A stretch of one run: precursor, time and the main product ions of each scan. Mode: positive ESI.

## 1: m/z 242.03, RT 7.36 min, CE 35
200.952:100
224.123:13
225.266:8

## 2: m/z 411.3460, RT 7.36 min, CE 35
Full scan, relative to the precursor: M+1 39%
168.817:8
211.043:10
239.087:55
297.232:14
355.019:17
370.169:100

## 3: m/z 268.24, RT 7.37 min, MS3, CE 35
212.081:100
252.203:6

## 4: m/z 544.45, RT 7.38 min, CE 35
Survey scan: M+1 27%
243.058:18
271.130:37
299.334:38
315.188:17
327.366:14
411.453:66
439.362:100
471.903:18
498.878:7

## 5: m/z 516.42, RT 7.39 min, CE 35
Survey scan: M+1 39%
243.200:13
271.060:35
299.209:17
327.333:19
383.380:50
411.401:100
439.361:11

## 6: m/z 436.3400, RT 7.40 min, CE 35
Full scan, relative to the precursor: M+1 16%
391.034:100

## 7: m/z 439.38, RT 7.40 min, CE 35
136.947:65
211.108:90
217.131:47
233.263:87
279.294:42
313.874:42
350.841:63
365.931:59
367.353:100
392.996:28
394.004:60
395.389:65
398.292:82
421.074:61

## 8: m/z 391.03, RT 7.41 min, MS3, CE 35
148.968:92
167.020:83
260.921:12
268.029:12
278.944:100
370.513:41

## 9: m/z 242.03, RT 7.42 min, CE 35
169.299:5
200.852:100
224.034:27

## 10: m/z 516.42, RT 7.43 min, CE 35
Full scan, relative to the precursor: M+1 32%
243.119:61
271.324:45
299.184:67
355.438:7
383.398:36
410.744:13
411.433:100
428.413:5
473.009:10
480.075:5
498.908:7

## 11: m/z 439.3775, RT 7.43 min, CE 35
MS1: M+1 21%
154.940:100
323.101:27
393.099:91
397.985:83
412.215:38
421.045:24
422.066:13

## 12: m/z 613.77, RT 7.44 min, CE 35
206.949:83
481.222:60
548.026:100
567.616:29
589.731:67
595.490:38

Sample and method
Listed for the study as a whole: food metagenome, blank sample
MS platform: LTQ-FT (Thermo Fisher Scientific)
Sample: food: Cheese (Parmesan); organism: food metagenome
Dataset: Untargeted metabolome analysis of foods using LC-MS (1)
